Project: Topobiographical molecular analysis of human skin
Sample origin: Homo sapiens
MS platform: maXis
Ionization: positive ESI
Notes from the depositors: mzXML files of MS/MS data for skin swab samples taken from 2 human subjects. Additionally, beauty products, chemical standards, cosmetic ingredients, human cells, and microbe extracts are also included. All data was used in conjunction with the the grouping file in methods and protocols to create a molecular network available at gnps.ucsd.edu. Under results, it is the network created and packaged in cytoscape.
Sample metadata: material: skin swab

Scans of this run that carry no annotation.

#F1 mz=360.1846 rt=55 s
342.2504 ... 4
249.0702 ... 7
227.9047 ... 7
172.1007 ... 6
165.0767 ... 8
164.0778 ... 18
163.0755 ... 100
106.0356 ... 5
105.0330 ... 38
98.1155 ... 9

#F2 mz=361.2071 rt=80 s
343.2098 ... 5
339.0345 ... 5
313.2058 ... 5
303.0778 ... 6
301.0563 ... 5
250.0895 ... 6
230.1135 ... 4
199.0626 ... 5
195.0881 ... 6
165.0792 ... 5
164.0773 ... 15
163.0742 ... 100
106.0387 ... 5
105.0320 ... 25

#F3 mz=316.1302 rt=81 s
299.1894 ... 5
298.1860 ... 7
265.1552 ... 5
239.2379 ... 6
230.1192 ... 6
200.0400 ... 8
197.0061 ... 7
191.0876 ... 7
183.0982 ... 5
178.0910 ... 6
173.1168 ... 7
167.0623 ... 6
157.0831 ... 6
150.0603 ... 14
149.0592 ... 100
106.0387 ... 6
105.0331 ... 27

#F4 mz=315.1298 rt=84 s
313.2552 ... 6
313.1602 ... 6
281.1700 ... 7
267.1079 ... 8
253.0554 ... 6
252.0159 ... 8
230.9011 ... 7
199.1721 ... 6
150.0616 ... 26
149.0882 ... 4
149.0604 ... 100
133.0995 ... 7
123.0437 ... 6
105.0340 ... 46

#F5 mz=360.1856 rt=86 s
345.1942 ... 7
296.1946 ... 6
246.1262 ... 5
231.1669 ... 6
230.1150 ... 7
217.0455 ... 7
204.9117 ... 5
195.0812 ... 5
165.0689 ... 6
164.0764 ... 20
163.0739 ... 100
132.0418 ... 7
123.1186 ... 5
106.0334 ... 5
105.0342 ... 32

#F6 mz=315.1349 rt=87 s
305.1512 ... 6
301.1218 ... 5
295.2011 ... 6
279.2296 ... 5
276.0690 ... 5
271.2637 ... 5
268.1031 ... 6
249.1109 ... 6
227.0201 ... 5
157.0880 ... 6
152.0701 ... 5
150.0614 ... 26
149.0598 ... 100
123.0436 ... 5
106.0345 ... 5
105.0340 ... 50
87.8788 ... 5

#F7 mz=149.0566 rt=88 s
149.0591 ... 100
133.0674 ... 5
130.0458 ... 6
125.0277 ... 7
110.9779 ... 5
109.0427 ... 6
105.0339 ... 24

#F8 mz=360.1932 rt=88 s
358.2219 ... 7
337.0970 ... 8
320.1191 ... 7
319.1736 ... 10
317.0459 ... 8
314.1954 ... 9
299.2479 ... 7
297.2084 ... 7
283.2508 ... 7
271.0378 ... 6
259.1196 ... 7
250.0847 ... 7
235.0434 ... 6
233.1421 ... 7
230.1103 ... 7
225.9878 ... 6
221.1185 ... 9
204.0758 ... 7
164.0772 ... 32
163.0742 ... 100
106.0428 ... 6
105.0340 ... 29

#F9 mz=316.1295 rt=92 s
313.9840 ... 5
290.1724 ... 5
273.0284 ... 6
270.0927 ... 6
259.2060 ... 6
249.0451 ... 6
245.0637 ... 6
210.0437 ... 6
166.9852 ... 6
150.0645 ... 16
149.0589 ... 100
105.0336 ... 43

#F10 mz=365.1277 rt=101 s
363.3733 ... 81
363.2292 ... 81
354.8657 ... 81
349.0952 ... 78
321.2016 ... 78
319.1491 ... 52
312.0599 ... 78
303.1056 ... 89
299.9225 ... 78
297.1742 ... 70
253.0997 ... 89
248.1360 ... 70
243.0929 ... 85
242.0694 ... 70
207.1063 ... 78
167.0701 ... 89
151.9917 ... 70
105.0346 ... 100

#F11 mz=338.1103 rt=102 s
338.1065 ... 100
319.1916 ... 6
303.2407 ... 6
301.8746 ... 8
298.0386 ... 6
291.0063 ... 8
271.0478 ... 7
257.2477 ... 6
209.0997 ... 6
206.9061 ... 8
191.0493 ... 7
107.9927 ... 6

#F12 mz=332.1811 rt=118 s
324.8214 ... 8
315.1185 ... 19
311.0527 ... 6
306.0237 ... 6
270.1175 ... 6
262.1369 ... 6
244.9953 ... 7
220.9057 ... 7
219.0067 ... 6
213.1517 ... 8
213.0106 ... 8
198.1241 ... 6
188.0773 ... 7
167.0670 ... 6
151.0959 ... 12
150.0601 ... 16
149.8350 ... 6
149.0593 ... 100
137.0601 ... 6
132.1036 ... 6
120.0787 ... 9
105.0343 ... 15

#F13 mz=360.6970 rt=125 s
356.9362 ... 7
356.6943 ... 6
356.4365 ... 6
356.1877 ... 11
354.6560 ... 7
350.9514 ... 6
343.1556 ... 31
276.1584 ... 6
273.1295 ... 6
261.0018 ... 6
254.0939 ... 6
252.1284 ... 9
229.1792 ... 6
228.1371 ... 9
217.0837 ... 6
210.1504 ... 6
171.0980 ... 9
168.9566 ... 6
164.0787 ... 11
163.0750 ... 100
147.0397 ... 6
105.0329 ... 30

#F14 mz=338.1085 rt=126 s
338.1065 ... 100
322.1628 ... 15
321.2764 ... 21
313.2025 ... 19
301.0736 ... 19
277.1008 ... 27
257.2511 ... 17
239.2350 ... 20
206.0590 ... 20
201.1214 ... 19
199.0290 ... 25
151.0910 ... 19
148.9796 ... 19
137.0601 ... 19

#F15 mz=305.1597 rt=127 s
305.1552 ... 100
286.2637 ... 7
273.1250 ... 7
259.0749 ... 7
253.0870 ... 7
245.0482 ... 7
241.0836 ... 7
236.1329 ... 7
226.1343 ... 7
226.0984 ... 7
207.1463 ... 9
181.0622 ... 8
166.0616 ... 7
158.1465 ... 7
157.1330 ... 7
138.0631 ... 17
137.0602 ... 92
123.0380 ... 7
123.0128 ... 7
122.0357 ... 7
111.0596 ... 7
94.0407 ... 7

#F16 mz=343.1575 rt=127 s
341.2626 ... 10
341.1235 ... 14
339.6830 ... 8
327.0936 ... 7
302.0369 ... 7
299.1001 ... 7
264.0073 ... 7
225.9938 ... 7
222.0390 ... 7
214.1322 ... 7
210.0582 ... 8
187.1477 ... 8
185.0809 ... 7
181.0491 ... 9
171.9834 ... 7
171.1014 ... 8
164.0795 ... 12
163.0757 ... 100
132.1059 ... 7
110.9716 ... 7
106.0358 ... 8
105.0329 ... 30

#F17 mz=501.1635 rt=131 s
501.1569 ... 100
482.1548 ... 7
467.1847 ... 8
457.1360 ... 7
445.1009 ... 7
392.1853 ... 7
384.4201 ... 8
327.1045 ... 8
304.1519 ... 7
281.1501 ... 7
256.0023 ... 9
241.1331 ... 7
239.0844 ... 8
228.1300 ... 7
228.0970 ... 10
181.0833 ... 8
181.0466 ... 13
180.0040 ... 8
167.0676 ... 8
160.1322 ... 8
135.0587 ... 8
102.0558 ... 8

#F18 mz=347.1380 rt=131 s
345.1650 ... 7
338.2152 ... 9
309.2041 ... 9
253.0713 ... 7
251.0889 ... 7
245.0265 ... 7
229.1221 ... 8
215.1016 ... 7
187.0844 ... 8
186.0835 ... 14
185.0821 ... 100
179.0450 ... 8
154.0619 ... 10
153.0537 ... 18
141.0977 ... 7
139.0408 ... 20
125.0580 ... 11
122.0379 ... 7
111.0468 ... 7
110.9800 ... 9
109.0614 ... 7
95.0499 ... 8

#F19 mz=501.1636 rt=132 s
501.1594 ... 100
498.5099 ... 7
498.1592 ... 9
469.5684 ... 6
467.1067 ... 7
432.1674 ... 6
404.9862 ... 6
389.2415 ... 7
389.1906 ... 7
315.0630 ... 6
314.1215 ... 5
297.1776 ... 6
283.1553 ... 8
261.1110 ... 5
255.1217 ... 7
243.1409 ... 7
228.9084 ... 5
203.0036 ... 7
199.1412 ... 5
181.0503 ... 9
180.8452 ... 6
139.0974 ... 8

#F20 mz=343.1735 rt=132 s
327.2041 ... 15
304.2281 ... 8
297.1776 ... 8
289.9185 ... 10
283.1237 ... 9
249.1958 ... 8
233.1573 ... 9
229.1220 ... 8
221.1156 ... 8
218.0926 ... 9
189.0210 ... 8
185.1025 ... 8
181.0509 ... 8
163.0748 ... 100
151.0690 ... 9
141.1048 ... 8
125.0232 ... 8
123.0282 ... 8
110.0270 ... 11
106.0366 ... 8
105.0347 ... 42
98.9800 ... 8

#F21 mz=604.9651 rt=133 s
601.3065 ... 61
599.3002 ... 42
581.0470 ... 41
551.7406 ... 39
534.9686 ... 38
532.2726 ... 38
512.2568 ... 44
477.2165 ... 42
457.7141 ... 35
365.1368 ... 100
347.2068 ... 35
329.1500 ... 44
310.1311 ... 37
303.0605 ... 34
270.1188 ... 35
257.1423 ... 39
244.0998 ... 34
227.1178 ... 34
200.9325 ... 42
182.0798 ... 58
145.0693 ... 34
136.0712 ... 38

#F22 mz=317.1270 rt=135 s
315.1527 ... 10
281.0979 ... 11
263.0898 ... 39
251.0889 ... 15
249.1519 ... 10
244.0782 ... 10
235.0923 ... 13
227.0904 ... 28
221.1127 ... 10
209.0809 ... 35
203.0669 ... 10
197.0791 ... 22
194.0563 ... 41
182.0594 ... 16
180.0334 ... 11
151.0715 ... 10
151.0372 ... 14
150.0644 ... 20
149.0596 ... 100
146.8156 ... 9
121.0668 ... 9
105.0346 ... 41

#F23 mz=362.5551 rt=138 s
360.2239 ... 18
344.1566 ... 16
320.1263 ... 12
285.6921 ... 11
270.1156 ... 10
249.0608 ... 12
248.0827 ... 12
243.1360 ... 11
235.1379 ... 10
235.0220 ... 11
223.1335 ... 13
211.1054 ... 11
204.0811 ... 10
171.1124 ... 11
165.0778 ... 11
164.0777 ... 33
163.0751 ... 100
143.1154 ... 17
137.0624 ... 10
113.9890 ... 10
105.0333 ... 41
103.0201 ... 10

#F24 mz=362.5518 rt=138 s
360.2285 ... 8
360.1540 ... 10
354.1545 ... 5
344.1904 ... 5
344.1589 ... 8
317.1629 ... 6
313.2025 ... 5
305.1757 ... 5
283.1472 ... 5
276.1782 ... 5
270.9266 ... 5
251.0825 ... 6
249.1079 ... 5
242.0416 ... 5
236.0902 ... 6
232.0809 ... 5
229.1175 ... 9
167.0715 ... 5
164.0781 ... 11
163.0754 ... 100
120.0802 ... 5
105.0320 ... 16

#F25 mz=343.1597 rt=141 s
335.1435 ... 7
323.2289 ... 6
323.1610 ... 7
295.1385 ... 7
286.1764 ... 6
284.1653 ... 7
263.1617 ... 8
245.1697 ... 8
232.9905 ... 6
221.0979 ... 7
215.1080 ... 8
207.1321 ... 8
187.1451 ... 7
181.0504 ... 11
171.0955 ... 6
164.0787 ... 19
163.0749 ... 100
152.0482 ... 7
150.9811 ... 7
138.0933 ... 8
106.0428 ... 8
105.0338 ... 65

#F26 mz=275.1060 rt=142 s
264.1042 ... 12
258.0743 ... 28
257.2401 ... 14
231.1126 ... 16
229.1001 ... 16
215.1255 ... 15
203.0917 ... 15
202.0866 ... 100
184.0744 ... 20
183.0955 ... 12
166.0617 ... 11
160.0972 ... 18
159.0908 ... 43
156.0784 ... 17
155.0703 ... 11
130.0633 ... 22
129.0692 ... 15
118.0635 ... 12
116.0489 ... 10
114.0910 ... 10
105.0379 ... 18
84.0175 ... 10

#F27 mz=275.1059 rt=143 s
275.1035 ... 10
258.0753 ... 11
257.2429 ... 10
241.0744 ... 8
229.0952 ... 12
212.0730 ... 10
203.0901 ... 29
202.0866 ... 100
188.0721 ... 18
184.0760 ... 27
167.0725 ... 14
166.0617 ... 9
165.0920 ... 9
159.0918 ... 38
156.0790 ... 12
155.0638 ... 12
154.0654 ... 8
139.0573 ... 8
130.0662 ... 11
129.0672 ... 12
115.0551 ... 12
75.9560 ... 8

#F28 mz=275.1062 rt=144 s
275.1067 ... 18
258.1829 ... 8
258.0750 ... 18
257.2476 ... 14
243.1179 ... 8
240.0619 ... 14
231.1126 ... 11
229.0950 ... 16
215.1255 ... 11
203.0883 ... 12
202.0867 ... 100
188.0682 ... 9
184.0746 ... 19
168.0825 ... 11
160.0927 ... 8
159.0928 ... 84
156.0812 ... 18
154.0627 ... 10
130.0673 ... 18
129.0709 ... 12
128.0607 ... 9
111.0827 ... 9

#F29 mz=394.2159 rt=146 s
394.2120 ... 100
392.1617 ... 22
388.1598 ... 21
378.0381 ... 21
365.1834 ... 23
345.2388 ... 22
329.1839 ... 23
324.0730 ... 20
310.1627 ... 20
229.1461 ... 23
225.1130 ... 26
225.0026 ... 23
213.0948 ... 22
200.0711 ... 27
197.0781 ... 48
190.1215 ... 21
150.0249 ... 25
149.0524 ... 22
149.0233 ... 22
127.0388 ... 21
116.9653 ... 28
98.9544 ... 23

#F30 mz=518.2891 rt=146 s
518.2836 ... 100
515.0658 ... 6
512.9607 ... 6
512.6166 ... 9
510.0118 ... 8
507.5097 ... 7
503.3082 ... 9
468.9168 ... 5
433.1909 ... 5
418.1514 ... 5
392.8903 ... 5
352.1618 ... 9
311.1965 ... 6
283.1528 ... 6
261.1624 ... 5
253.0908 ... 6
251.0963 ... 5
227.1310 ... 5
217.0793 ... 5
187.1033 ... 8
149.0597 ... 7
129.1026 ... 7

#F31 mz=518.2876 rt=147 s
518.2814 ... 100
514.2675 ... 7
509.9931 ... 8
498.4910 ... 12
480.2179 ... 8
453.2842 ... 8
441.8267 ... 9
341.1908 ... 11
338.1073 ... 9
337.1082 ... 10
328.1265 ... 8
299.1449 ... 8
295.1726 ... 8
253.1043 ... 8
240.1677 ... 7
229.0860 ... 8
217.1570 ... 8
217.0841 ... 8
183.1358 ... 9
181.0515 ... 8
156.0830 ... 8
110.0730 ... 15

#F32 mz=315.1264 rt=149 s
313.1391 ... 8
299.1139 ... 13
296.0853 ... 9
283.1630 ... 9
277.8858 ... 8
273.0810 ... 9
261.1875 ... 10
255.1313 ... 10
205.1025 ... 9
178.9944 ... 8
157.1345 ... 12
156.1252 ... 9
151.0470 ... 9
150.0626 ... 15
149.0589 ... 100
142.0605 ... 9
129.0546 ... 8
120.0800 ... 21
105.0325 ... 35
102.0698 ... 10
96.9414 ... 10
91.0608 ... 8

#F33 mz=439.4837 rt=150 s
439.4790 ... 34
437.7238 ... 13
437.2342 ... 100
435.7327 ... 13
435.2281 ... 12
430.4714 ... 21
409.2184 ... 11
407.7036 ... 11
348.1003 ... 12
344.1498 ... 11
286.2200 ... 12
272.1311 ... 14
253.0900 ... 13
221.0750 ... 18
174.0520 ... 11
159.1053 ... 10
153.0549 ... 11
151.0715 ... 11
136.0750 ... 10
129.1014 ... 15
110.0692 ... 14
106.0530 ... 15

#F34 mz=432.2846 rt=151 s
432.2788 ... 23
416.2542 ... 35
415.2524 ... 100
397.2731 ... 9
392.1420 ... 9
371.2258 ... 8
341.2275 ... 9
327.0721 ... 8
325.1298 ... 10
308.0514 ... 8
307.0960 ... 9
302.3101 ... 8
251.1236 ... 14
246.0921 ... 10
219.1275 ... 9
219.1039 ... 9
213.1326 ... 8
208.1377 ... 8
205.1026 ... 8
177.1126 ... 22
133.0836 ... 28
131.1023 ... 8

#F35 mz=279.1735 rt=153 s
279.1714 ... 9
277.1195 ... 27
260.0937 ... 8
248.9888 ... 8
234.1700 ... 8
232.1150 ... 8
231.1098 ... 18
213.0397 ... 9
195.0660 ... 8
194.1175 ... 8
186.0940 ... 8
176.9971 ... 8
168.0920 ... 8
166.0863 ... 34
160.9745 ... 11
151.0740 ... 8
149.0233 ... 7
121.0841 ... 31
121.0275 ... 12
120.0801 ... 100
98.9584 ... 8
93.0677 ... 13

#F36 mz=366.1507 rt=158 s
363.2180 ... 71
351.2064 ... 74
351.1302 ... 68
337.1301 ... 71
315.1514 ... 74
303.3030 ... 65
301.1565 ... 65
266.0854 ... 76
259.0621 ... 74
243.0986 ... 94
236.1456 ... 59
215.0963 ... 65
209.0623 ... 65
207.0989 ... 59
202.0756 ... 79
201.1228 ... 100
194.1147 ... 91
175.1239 ... 68
175.0108 ... 91
160.9895 ... 65
158.0715 ... 71
123.1099 ... 62

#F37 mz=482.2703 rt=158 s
482.2632 ... 100
479.3169 ... 8
466.2269 ... 10
449.1285 ... 8
385.1884 ... 8
381.6690 ... 9
365.2480 ... 10
365.0087 ... 10
320.1015 ... 7
309.1901 ... 7
300.1120 ... 8
295.0837 ... 9
268.1506 ... 7
231.0583 ... 8
225.1130 ... 7
216.9871 ... 9
182.0531 ... 8
181.0493 ... 10
174.0573 ... 7
153.1250 ... 7
126.0971 ... 7
97.0589 ... 9

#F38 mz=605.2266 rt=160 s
605.2206 ... 100
603.7176 ... 6
603.3110 ... 4
603.2149 ... 6
602.7132 ... 10
602.2070 ... 8
591.3558 ... 12
473.1685 ... 4
442.7215 ... 4
365.1341 ... 25
337.1078 ... 10
296.0818 ... 4
291.1216 ... 10
267.1213 ... 5
265.1437 ... 11
261.1064 ... 7
251.1179 ... 10
249.1128 ... 10
223.1009 ... 4
221.1354 ... 5
181.0431 ... 4
177.1107 ... 4

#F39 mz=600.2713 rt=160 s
600.2734 ... 5
556.2661 ... 5
405.1223 ... 5
374.0475 ... 5
365.1361 ... 11
268.1270 ... 7
267.1219 ... 54
251.1227 ... 12
250.1147 ... 12
249.1115 ... 100
237.1158 ... 8
232.1066 ... 5
216.0740 ... 6
204.0756 ... 14
201.0902 ... 6
189.0894 ... 19
187.0743 ... 8
179.0547 ... 5
161.0982 ... 5
160.0851 ... 5
129.0674 ... 7
120.0800 ... 7

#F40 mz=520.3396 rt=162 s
520.3344 ... 63
504.3106 ... 24
503.3064 ... 100
499.2605 ... 9
498.4923 ... 15
480.3229 ... 10
459.2855 ... 13
371.2280 ... 11
337.1117 ... 12
309.1862 ... 12
299.1277 ... 9
297.1571 ... 10
251.1424 ... 12
240.1523 ... 11
225.1458 ... 9
223.1349 ... 9
210.1360 ... 8
207.9742 ... 11
177.1128 ... 12
174.0652 ... 9
133.0881 ... 12
131.0773 ... 8

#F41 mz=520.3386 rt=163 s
520.3339 ... 89
516.7096 ... 6
504.3056 ... 22
503.3043 ... 100
498.4942 ... 8
489.9879 ... 6
486.3111 ... 7
459.2853 ... 10
413.2545 ... 6
382.0769 ... 6
353.2175 ... 6
337.1021 ... 10
314.1155 ... 7
309.1891 ... 12
265.1650 ... 12
239.1489 ... 6
221.1369 ... 10
221.0772 ... 8
177.1102 ... 28
150.0663 ... 7
133.0864 ... 41
131.0700 ... 6

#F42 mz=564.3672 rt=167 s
549.3361 ... 18
548.3346 ... 57
547.3323 ... 100
513.6995 ... 19
498.5034 ... 32
459.2766 ... 25
430.2642 ... 18
392.1340 ... 18
387.1810 ... 20
337.1063 ... 25
323.1465 ... 22
304.1068 ... 19
265.1133 ... 18
263.9911 ... 18
260.1898 ... 19
249.1098 ... 19
221.1371 ... 18
190.0639 ... 19
177.1124 ... 18
168.0687 ... 19
133.0857 ... 49
123.1032 ... 18

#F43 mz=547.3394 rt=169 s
545.1877 ... 15
529.3215 ... 10
526.4681 ... 13
504.3069 ... 9
503.2996 ... 13
415.2533 ... 10
371.2294 ... 17
365.1310 ... 14
353.2235 ... 14
337.1034 ... 18
309.1920 ... 13
265.1659 ... 16
250.9189 ... 9
227.1672 ... 10
221.1351 ... 15
191.0906 ... 10
185.1135 ... 9
178.1152 ... 22
177.1115 ... 94
133.9712 ... 10
133.0852 ... 100
131.0700 ... 10

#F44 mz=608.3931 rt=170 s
608.3846 ... 71
592.3663 ... 9
591.3581 ... 36
553.9711 ... 10
534.1739 ... 10
459.6648 ... 9
447.1337 ... 11
423.1593 ... 10
366.1394 ... 17
365.1847 ... 10
365.1356 ... 12
337.1084 ... 14
268.1612 ... 19
267.1578 ... 100
221.0950 ... 9
219.0922 ... 9
197.0873 ... 10
188.1556 ... 9
181.0459 ... 9
176.0989 ... 9
175.0990 ... 9
173.0568 ... 9

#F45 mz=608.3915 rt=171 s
608.3856 ... 98
592.3601 ... 13
591.3605 ... 82
521.1801 ... 8
507.8760 ... 9
504.9454 ... 8
438.2608 ... 8
437.1460 ... 8
414.7109 ... 8
366.1864 ... 8
366.1388 ... 14
365.1392 ... 44
337.1140 ... 11
303.1369 ... 8
291.1202 ... 8
268.1581 ... 20
267.1566 ... 100
251.1046 ... 8
177.1122 ... 12
133.0878 ... 13
129.1044 ... 8
105.0685 ... 8

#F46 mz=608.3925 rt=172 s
608.3845 ... 100
605.2086 ... 9
592.3606 ... 10
591.3613 ... 39
547.3364 ... 10
488.5938 ... 7
441.2668 ... 10
367.1631 ... 9
365.1296 ... 18
325.2001 ... 7
283.1815 ... 7
267.1565 ... 64
267.0560 ... 7
266.1632 ... 7
221.1424 ... 11
221.0565 ... 8
219.1274 ... 7
181.0485 ... 7
177.1088 ... 20
173.0986 ... 7
133.0878 ... 12
110.0750 ... 8

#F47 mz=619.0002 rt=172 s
579.6248 ... 47
553.7977 ... 78
519.7739 ... 45
514.9666 ... 38
453.9109 ... 52
431.1679 ... 38
411.2263 ... 41
393.2412 ... 42
337.1025 ... 53
334.1832 ... 39
321.2587 ... 41
317.1381 ... 50
307.1532 ... 100
305.1317 ... 55
303.1333 ... 50
298.1425 ... 56
296.1229 ... 38
284.1886 ... 39
244.1341 ... 39
191.0383 ... 38
169.1013 ... 44
129.1040 ... 42

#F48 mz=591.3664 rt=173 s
591.3586 ... 100
589.4334 ... 8
575.0384 ... 9
547.3339 ... 19
398.2432 ... 8
397.2339 ... 10
370.7593 ... 8
327.2024 ... 9
309.1940 ... 12
305.1374 ... 8
283.1776 ... 9
266.1657 ... 10
248.0942 ... 9
239.1514 ... 8
221.1418 ... 32
197.0784 ... 12
178.1150 ... 9
177.1134 ... 49
175.0947 ... 10
134.0891 ... 19
133.0865 ... 49
131.0706 ... 11

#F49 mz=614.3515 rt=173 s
614.3436 ... 100
606.6571 ... 4
563.5299 ... 5
517.6998 ... 5
455.1994 ... 8
444.6646 ... 4
436.7094 ... 4
423.0935 ... 5
365.1263 ... 5
362.9299 ... 5
265.0323 ... 4
248.1078 ... 5
246.9723 ... 4
245.0756 ... 5
225.1398 ... 4
185.1106 ... 4
180.0039 ... 4
155.0835 ... 4
146.0360 ... 4
131.0681 ... 4
123.0789 ... 4
110.0624 ... 5

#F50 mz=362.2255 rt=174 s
362.2202 ... 19
351.7020 ... 11
351.2162 ... 14
343.1504 ... 17
337.1446 ... 10
327.1534 ... 29
309.2160 ... 13
243.1564 ... 11
235.0655 ... 11
208.0975 ... 10
203.1074 ... 17
199.1251 ... 26
189.0948 ... 12
163.0750 ... 100
159.1206 ... 11
155.0998 ... 11
147.0289 ... 12
133.0886 ... 10
117.0921 ... 10
107.0854 ... 11
106.0395 ... 10
105.0315 ... 43

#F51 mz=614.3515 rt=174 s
585.0895 ... 54
546.5783 ... 48
512.5104 ... 50
482.1852 ... 50
435.1693 ... 100
434.2739 ... 54
426.1540 ... 48
426.0103 ... 50
367.1770 ... 44
361.1746 ... 42
357.0338 ... 46
337.0962 ... 42
319.0423 ... 42
313.1497 ... 42
285.0775 ... 48
284.1886 ... 42
267.1570 ... 83
219.0626 ... 42
201.1172 ... 42
173.9996 ... 52
157.0134 ... 46
151.1081 ... 44

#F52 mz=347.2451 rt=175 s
338.6540 ... 6
327.1581 ... 5
303.2163 ... 5
283.7731 ... 5
282.0942 ... 5
227.9348 ... 5
226.8824 ... 5
199.1244 ... 5
185.1153 ... 100
168.9927 ... 5
163.0760 ... 16
155.0984 ... 6
152.0800 ... 5
151.0727 ... 5
138.0616 ... 9
137.0606 ... 18
133.0851 ... 8
133.0640 ... 13
122.0361 ... 9
119.0842 ... 5
105.0656 ... 5
91.0520 ... 5

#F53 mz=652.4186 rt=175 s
652.4102 ... 100
635.3876 ... 88
556.5990 ... 10
536.9664 ... 9
463.1023 ... 9
447.0618 ... 9
445.6546 ... 9
439.2434 ... 10
356.1703 ... 9
355.2291 ... 9
343.0994 ... 15
338.1070 ... 31
337.1025 ... 94
309.1639 ... 12
303.1402 ... 10
267.1526 ... 8
265.1715 ... 9
263.0793 ... 9
198.0373 ... 10
181.0484 ... 15
139.0739 ... 9
133.0881 ... 9

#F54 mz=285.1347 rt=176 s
285.1317 ... 100
283.1292 ... 6
279.0536 ... 7
277.1206 ... 7
265.2492 ... 6
260.0422 ... 6
245.0731 ... 11
243.0270 ... 15
237.0857 ... 7
219.0773 ... 7
211.0939 ... 6
183.1035 ... 6
165.0894 ... 6
151.0739 ... 7
133.1064 ... 6
120.0756 ... 6
118.0796 ... 6
113.0591 ... 7
109.0676 ... 6
101.0599 ... 6
100.9640 ... 6
96.9746 ... 6

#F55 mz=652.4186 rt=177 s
652.4128 ... 100
636.3823 ... 25
635.3843 ... 52
610.2961 ... 6
503.2042 ... 7
442.2780 ... 8
393.1889 ... 13
369.0538 ... 7
359.1520 ... 12
339.1184 ... 11
338.1037 ... 15
337.2468 ... 7
337.1037 ... 52
332.0674 ... 8
285.1313 ... 17
283.1571 ... 9
265.1812 ... 6
258.1220 ... 6
219.1185 ... 6
203.2502 ... 7
177.1075 ... 8
133.0871 ... 22

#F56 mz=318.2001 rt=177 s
318.1955 ... 38
316.2171 ... 14
310.1942 ... 16
287.1743 ... 18
283.1555 ... 29
281.1460 ... 13
274.1663 ... 16
265.1613 ... 13
243.1558 ... 52
222.1416 ... 13
221.1381 ... 41
199.1250 ... 51
177.1121 ... 100
168.1098 ... 11
167.0343 ... 21
155.1007 ... 38
150.0621 ... 24
149.0589 ... 22
133.0851 ... 92
111.0722 ... 11
107.0493 ... 12
102.0678 ... 30

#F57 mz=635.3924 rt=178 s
591.3608 ... 20
487.2937 ... 20
461.0765 ... 12
443.1231 ... 13
427.1355 ... 12
397.2483 ... 11
354.2143 ... 14
337.1030 ... 18
328.2021 ... 12
323.1455 ... 19
319.0849 ... 14
309.1909 ... 16
283.1705 ... 20
265.1644 ... 12
225.1159 ... 12
221.1373 ... 19
178.1226 ... 11
177.1121 ... 100
175.0890 ... 12
135.0910 ... 12
133.0855 ... 78
131.0750 ... 11

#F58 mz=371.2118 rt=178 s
369.2333 ... 16
348.1550 ... 30
337.1762 ... 18
317.1487 ... 10
246.1481 ... 10
233.0784 ... 11
222.0893 ... 10
211.1700 ... 39
209.1551 ... 48
193.1560 ... 25
192.1415 ... 16
191.1416 ... 100
187.1151 ... 10
158.1182 ... 10
149.1309 ... 11
137.0950 ... 49
135.1183 ... 14
135.0771 ... 22
133.1009 ... 84
107.0855 ... 9
105.0725 ... 17
91.0540 ... 10

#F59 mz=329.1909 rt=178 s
318.6952 ... 39
318.1953 ... 57
315.1161 ... 11
313.1512 ... 13
312.1477 ... 15
311.1271 ... 9
310.0838 ... 17
293.1265 ... 9
291.1944 ... 12
286.2784 ... 11
256.1104 ... 12
237.0932 ... 12
221.1386 ... 25
210.1151 ... 25
188.1000 ... 24
164.1048 ... 11
155.1007 ... 10
149.0592 ... 100
133.0872 ... 13
119.0885 ... 9
105.0343 ... 21
102.0698 ... 9

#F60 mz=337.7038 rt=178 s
335.1739 ... 12
330.1948 ... 14
329.6881 ... 25
329.1862 ... 100
321.2068 ... 12
321.1659 ... 16
321.1267 ... 11
318.6995 ... 23
318.1957 ... 20
315.1583 ... 12
307.1656 ... 12
263.1486 ... 13
242.1530 ... 13
234.1025 ... 11
233.0762 ... 13
232.1317 ... 12
227.1034 ... 12
177.1134 ... 19
166.0924 ... 12
152.0603 ... 16
133.0825 ... 18
111.0429 ... 12

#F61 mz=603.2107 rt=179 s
603.2031 ... 100
429.0689 ... 10
428.1428 ... 12
422.1656 ... 10
415.1645 ... 27
403.1699 ... 10
365.1365 ... 21
331.1261 ... 12
291.1216 ... 16
265.1100 ... 9
253.1028 ... 10
247.0879 ... 12
246.0721 ... 10
245.0693 ... 14
233.1057 ... 10
227.0582 ... 10
217.0778 ... 9
209.1198 ... 9
209.0435 ... 37
197.0955 ... 11
185.0754 ... 9
185.0403 ... 10

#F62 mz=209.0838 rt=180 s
209.0801 ... 75
207.1358 ... 12
196.0891 ... 21
192.0746 ... 17
191.0718 ... 18
181.0863 ... 24
178.0592 ... 12
177.0534 ... 100
163.0749 ... 16
150.0637 ... 14
149.0604 ... 34
145.0283 ... 21
137.0937 ... 14
133.0983 ... 10
121.0656 ... 18
119.0842 ... 9
117.0362 ... 14
116.0317 ... 9
109.1051 ... 9
106.0397 ... 9
105.0697 ... 9
105.0309 ... 24

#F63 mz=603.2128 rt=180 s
600.6973 ... 35
600.1932 ... 42
599.3044 ... 34
529.1342 ... 32
520.1749 ... 32
415.1644 ... 100
333.1335 ... 32
331.1102 ... 55
315.1301 ... 31
298.1037 ... 34
293.0720 ... 32
291.1190 ... 32
265.1032 ... 42
263.0791 ... 38
246.0763 ... 53
245.0693 ... 47
215.2100 ... 32
214.1089 ... 32
197.0803 ... 55
167.1009 ... 35
167.0726 ... 36
109.0635 ... 34
